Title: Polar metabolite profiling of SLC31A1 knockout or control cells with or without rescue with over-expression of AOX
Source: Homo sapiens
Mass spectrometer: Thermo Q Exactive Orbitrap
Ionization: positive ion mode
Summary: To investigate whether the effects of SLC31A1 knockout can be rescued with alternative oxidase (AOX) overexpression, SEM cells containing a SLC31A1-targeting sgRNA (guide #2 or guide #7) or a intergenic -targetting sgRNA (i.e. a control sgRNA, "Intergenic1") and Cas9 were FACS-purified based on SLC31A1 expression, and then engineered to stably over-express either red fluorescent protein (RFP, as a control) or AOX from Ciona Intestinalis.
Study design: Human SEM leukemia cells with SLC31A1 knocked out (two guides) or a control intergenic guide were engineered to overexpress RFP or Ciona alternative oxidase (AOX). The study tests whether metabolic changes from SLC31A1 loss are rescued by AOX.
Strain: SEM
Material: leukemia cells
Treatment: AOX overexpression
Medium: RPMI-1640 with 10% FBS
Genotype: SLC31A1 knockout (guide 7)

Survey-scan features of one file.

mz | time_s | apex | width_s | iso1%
445.108 | 378 | 3.4e4 | 9 | -
178.050 | 379 | 5.0e4 | 27 | -
178.123 | 381 | 2.3e5 | 31 | -
313.143 | 381 | 4.2e4 | 44 | -
187.096 | 381 | 3.0e4 | 15 | -
282.119 | 381 | 2.8e4 | 13 | -
126.074 | 381 | 2.8e4 | 9 | -
144.138 | 382 | 6.7e4 | 98 | -
335.015 | 382 | 3.9e4 | 24 | -
259.045 | 382 | 3.0e4 | 16 | -
200.092 | 382 | 2.7e4 | 7 | -
364.988 | 384 | 1.6e5 | 27 | -
118.123 | 384 | 5.8e4 | 16 | -
346.088 | 384 | 2.4e4 | 10 | -
286.139 | 385 | 1.7e5 | 6 | -
114.066 | 385 | 5.1e4 | 27 | -
90.547 | 385 | 4.8e4 | 75 | -
413.976 | 385 | 4.3e4 | 19 | -
353.005 | 385 | 4.1e4 | 16 | -
393.289 | 385 | 3.6e4 | 33 | -
94.065 | 385 | 3.2e4 | 37 | -
169.134 | 385 | 2.9e4 | 18 | -
152.057 | 387 | 7.4e4 | 16 | -
162.112 | 387 | 5.9e4 | 21 | -
414.034 | 387 | 3.6e4 | 13 | -
236.149 | 387 | 3.5e4 | 16 | -
204.134 | 387 | 3.2e4 | 13 | -
90.091 | 388 | 1.9e5 | 15 | -
188.128 | 388 | 1.3e5 | 24 | -
869.938 | 388 | 6.2e4 | 30 | -
286.104 | 388 | 3.1e4 | 16 | -
168.011 | 390 | 2.3e5 | 34 | 11
179.064 | 390 | 3.5e4 | 30 | -
202.108 | 390 | 3.3e4 | 24 | -
177.139 | 390 | 3.1e4 | 9 | -
102.128 | 391 | 4.0e5 | 34 | 7
398.976 | 391 | 4.3e4 | 21 | -
213.106 | 391 | 3.9e4 | 15 | -
127.050 | 391 | 2.8e4 | 9 | -
198.149 | 391 | 2.5e4 | 16 | -
420.955 | 393 | 1.1e5 | 49 | -
247.129 | 393 | 1.1e5 | 21 | -
118.065 | 393 | 2.7e4 | 24 | -
351.009 | 394 | 3.5e5 | 34 | 14
173.165 | 394 | 4.1e4 | 16 | -
167.089 | 394 | 2.8e4 | 13 | -
141.139 | 396 | 2.3e5 | 13 | -
161.165 | 396 | 1.9e5 | 24 | -
110.060 | 396 | 2.4e4 | 16 | -
90.547 | 397 | 5.5e4 | 15 | -
208.154 | 397 | 3.7e4 | 25 | -
148.097 | 399 | 1.2e5 | 18 | -
459.974 | 399 | 4.5e4 | 39 | -
362.107 | 399 | 3.6e4 | 7 | -
115.123 | 399 | 3.6e4 | 12 | -
153.091 | 400 | 2.5e4 | 18 | -
831.905 | 400 | 2.4e4 | 12 | -
213.160 | 402 | 1.8e5 | 31 | -
120.061 | 402 | 1.1e5 | 13 | -
501.002 | 402 | 3.9e4 | 30 | -
371.314 | 402 | 2.7e4 | 13 | -
146.062 | 403 | 1.0e5 | 16 | -
602.000 | 403 | 7.7e4 | 18 | -
557.991 | 403 | 6.7e4 | 16 | -
337.104 | 403 | 4.1e4 | 24 | -
524.023 | 403 | 3.8e4 | 10 | -
145.066 | 403 | 3.6e4 | 12 | -
679.971 | 403 | 3.6e4 | 15 | -
228.232 | 403 | 3.3e4 | 16 | -
178.107 | 403 | 3.1e4 | 15 | -
182.045 | 403 | 2.6e4 | 13 | -
215.139 | 403 | 2.5e4 | 13 | -
380.166 | 403 | 2.5e4 | 12 | -
200.165 | 403 | 2.4e4 | 18 | -
434.934 | 405 | 2.8e5 | 55 | 17
130.086 | 405 | 1.1e5 | 18 | -
263.069 | 405 | 9.2e4 | 9 | -
90.547 | 405 | 6.0e4 | 10 | -
143.118 | 405 | 5.7e4 | 10 | -
546.006 | 405 | 4.2e4 | 6 | -
319.093 | 405 | 3.9e4 | 16 | -
229.155 | 405 | 3.4e4 | 15 | -
294.054 | 405 | 2.8e4 | 10 | -
103.039 | 406 | 2.2e5 | 42 | -
101.107 | 406 | 5.1e4 | 13 | -
128.051 | 406 | 4.6e4 | 16 | -
247.109 | 408 | 2.4e5 | 12 | 13
181.028 | 408 | 1.5e5 | 36 | -
349.140 | 408 | 9.7e4 | 13 | -
513.085 | 408 | 9.3e4 | 24 | -
852.880 | 408 | 8.5e4 | 15 | -
224.039 | 408 | 8.2e4 | 16 | -
440.942 | 408 | 8.0e4 | 19 | -
234.077 | 408 | 6.5e4 | 15 | -
246.113 | 408 | 4.8e4 | 9 | -
193.144 | 408 | 3.8e4 | 33 | -
455.031 | 408 | 3.5e4 | 15 | -
836.906 | 409 | 2.9e5 | 15 | 39
165.051 | 409 | 2.4e5 | 39 | -
122.070 | 409 | 1.1e5 | 31 | -
